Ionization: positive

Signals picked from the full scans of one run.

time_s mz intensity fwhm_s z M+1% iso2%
957 399.299 2.0e1 5 - - -
958 526.525 6.5e1 11 - - -
958 512.508 6.4e1 33 - - -
958 567.555 6.3e1 21 - - -
958 688.655 5.5e1 7 - - -
958 623.617 5.4e1 5 - - -
958 633.602 5.2e1 12 - - -
958 668.612 3.4e1 4 - - -
958 657.597 2.9e1 13 - - -
958 738.698 1.7e1 3 - - -
958 635.622 5.7e1 12 - - -
958 666.676 4.5e1 5 - - -
959 563.532 4.4e1 7 - - -
959 677.656 3.9e1 7 - - -
959 140.995 3.4e1 3 - - -
959 497.481 2.7e1 6 - - -
959 671.619 2.3e1 7 - - -
959 595.586 5.1e1 3 - - -
959 686.635 4.4e1 5 - - -
959 145.953 3.8e1 3 - - -
959 700.658 3.7e1 21 - - -
959 141.979 3.3e1 6 - - -
959 712.650 2.8e1 4 - - -
959 742.710 2.6e1 6 - - -
960 591.549 5.6e1 3 - - -
960 572.505 4.2e1 9 - - -
960 555.551 3.9e1 4 - - -
960 111.518 3.7e1 15 - - -
960 535.500 3.3e1 4 - - -
960 103.956 2.9e1 10 - - -
960 693.695 2.8e1 9 - - -
960 107.964 1.1e1 3 - - -
960 102.085 9.4e0 4 - - -
960 593.577 6.7e1 10 - - -
960 660.639 6.4e1 5 - - -
960 623.606 5.4e1 13 - - -
960 551.522 5.2e1 18 - - -
960 523.494 3.4e1 6 - - -
960 407.333 3.1e1 10 - - -
960 717.677 1.8e1 6 - - -
960 223.982 1.7e1 4 - - -
960 464.399 1.6e1 6 - - -
960 663.446 1.3e1 4 - - -
961 510.486 6.0e1 6 - - -
961 647.620 5.4e1 7 - - -
961 539.517 5.0e1 9 - - -
961 143.958 4.6e1 14 - - -
961 670.620 4.3e1 3 - - -
961 537.503 3.6e1 5 - - -
961 689.659 3.6e1 10 - - -
961 587.528 3.3e1 5 - - -
961 613.548 3.1e1 4 - - -
961 728.683 2.8e1 4 - - -
961 492.448 2.4e1 8 - - -
961 498.901 2.0e1 5 - - -
961 703.663 1.9e1 4 - - -
961 494.462 3.7e1 4 - - -
961 518.466 2.7e1 3 - - -
961 110.018 1.5e1 4 - - -
961 519.460 1.4e1 4 - - -
961 138.976 1.2e1 6 - - -
962 591.554 6.7e1 22 - - -
962 688.647 5.6e1 4 - - -
962 514.507 3.4e1 4 - - -
962 470.466 3.0e1 8 - - -
962 705.696 2.5e1 6 - - -
962 570.475 2.3e1 5 - - -
962 516.438 1.5e1 3 - - -
962 399.304 1.5e1 7 - - -
962 440.410 1.3e1 6 - - -
962 531.444 1.3e1 5 - - -
963 676.662 6.1e1 10 - - -
963 520.476 4.9e1 6 - - -
963 631.578 4.1e1 5 - - -
963 549.511 3.8e1 5 - - -
963 146.979 3.8e1 7 - - -
963 597.606 2.9e1 4 - - -
963 758.726 1.9e1 8 - - -
963 141.953 1.9e1 3 - - -
963 458.452 1.8e1 12 - - -
963 541.532 3.4e1 6 - - -
963 706.685 3.2e1 5 - - -
963 480.445 2.8e1 3 - - -
963 708.732 2.2e1 8 - - -
963 766.713 1.8e1 7 - - -
963 505.442 1.6e1 6 - - -
963 421.323 1.4e1 5 - - -
964 678.659 6.0e1 4 - - -
964 553.540 5.3e1 13 - - -
964 558.496 4.3e1 4 - - -
964 670.603 4.1e1 6 - - -
964 629.569 3.7e1 4 - - -
964 627.562 2.3e1 7 - - -
964 113.011 2.1e1 9 - - -
964 515.519 1.4e1 4 - - -
964 642.579 5.1e1 3 - - -
964 407.323 2.6e1 3 - - -
964 498.889 2.4e1 8 - - -
964 744.697 2.2e1 4 - - -
964 486.500 2.0e1 3 - - -
964 702.858 1.9e1 9 - - -
964 313.224 1.4e1 5 - - -
965 143.065 3.1e1 26 - - -
965 728.709 2.4e1 6 - - -
965 621.597 6.2e1 9 - - -
965 691.679 2.7e1 5 - - -
965 472.488 1.4e1 7 - - -
965 454.426 1.3e1 8 - - -
966 619.583 4.7e1 6 - - -
966 617.564 4.7e1 16 - - -
966 506.460 3.4e1 8 - - -
966 504.440 2.8e1 3 - - -
966 657.606 2.7e1 6 - - -
966 140.994 2.7e1 5 - - -
966 641.567 2.5e1 5 - - -
966 441.312 1.8e1 3 - - -
966 740.698 1.7e1 6 - - -
966 110.014 1.6e1 4 - - -
966 595.572 5.9e1 3 - - -
966 496.480 4.3e1 3 - - -
966 584.593 3.4e1 4 - - -
966 716.689 3.4e1 8 - - -
966 734.758 2.0e1 4 - - -
967 520.469 5.4e1 13 1 47 -
967 663.652 5.1e1 11 - - -
967 686.650 4.8e1 8 - - -
967 494.453 4.1e1 3 - - -
967 532.472 3.9e1 10 - - -
967 661.637 3.6e1 6 - - -
967 659.609 3.4e1 6 - - -
967 682.611 3.2e1 4 - - -
967 443.327 2.0e1 3 - - -
967 186.982 1.9e1 5 - - -
967 556.463 1.9e1 6 - - -
967 707.444 1.5e1 4 - - -
967 663.463 1.4e1 3 - - -
967 493.427 1.3e1 4 - - -
967 628.566 5.3e1 15 - - -
967 542.549 3.9e1 18 1 46 -
967 689.652 3.3e1 16 - - -
967 527.528 2.8e1 4 - - -
967 223.988 1.7e1 5 - - -
968 593.571 6.4e1 8 - - -
968 534.486 6.2e1 9 - - -
968 603.541 5.2e1 7 - - -
968 680.683 4.8e1 9 - - -
968 718.705 3.7e1 10 - - -
968 698.642 3.2e1 7 - - -
968 482.465 3.1e1 8 - - -
968 533.482 2.5e1 3 - - -
968 471.330 2.3e1 7 - - -
968 393.295 1.4e1 4 - - -
968 136.017 1.0e1 3 - - -
968 616.559 6.6e1 5 - - -
968 430.909 3.9e1 4 - - -
968 523.495 3.2e1 4 - - -
968 544.473 3.0e1 6 - - -
968 514.522 2.8e1 5 - - -
969 537.511 4.4e1 13 - - -
969 528.537 3.4e1 5 - - -
969 472.468 2.3e1 3 - - -
969 704.676 4.4e1 7 - - -
969 482.457 2.9e1 4 - - -
969 612.525 2.7e1 3 - - -
969 500.511 2.5e1 7 - - -
969 713.650 2.2e1 8 - - -
969 140.987 2.0e1 7 - - -
969 485.471 1.3e1 5 - - -
970 547.486 3.6e1 7 - - -
970 480.440 2.7e1 5 - - -
970 762.707 1.7e1 6 - - -
970 494.462 3.7e1 3 - - -
970 673.622 3.5e1 4 - - -
970 486.492 2.0e1 6 - - -
970 530.839 1.3e1 7 - - -
971 508.481 6.3e1 7 - - -
971 621.603 6.1e1 7 - - -
971 642.582 5.4e1 15 - - -
971 525.506 4.2e1 7 - - -
971 774.724 1.5e1 4 - - -
971 614.552 6.7e1 25 - - -
971 635.607 5.8e1 5 - - -
971 586.518 5.0e1 9 - - -
971 700.646 4.7e1 13 - - -
971 661.619 3.6e1 4 - - -
971 146.980 3.4e1 4 - - -
971 708.690 2.7e1 7 - - -
971 397.283 2.3e1 9 - - -
971 500.503 2.2e1 6 - - -
971 383.281 2.0e1 4 - - -
971 711.657 2.0e1 4 - - -
971 313.232 2.0e1 7 - - -
971 516.446 1.7e1 5 - - -
971 479.422 8.1e0 4 - - -
972 526.518 6.5e1 18 - - -
972 684.626 4.0e1 8 - - -
972 722.754 1.9e1 4 - - -
972 577.536 6.4e1 14 - - -
972 607.585 6.2e1 6 - - -
972 690.676 5.2e1 8 - - -
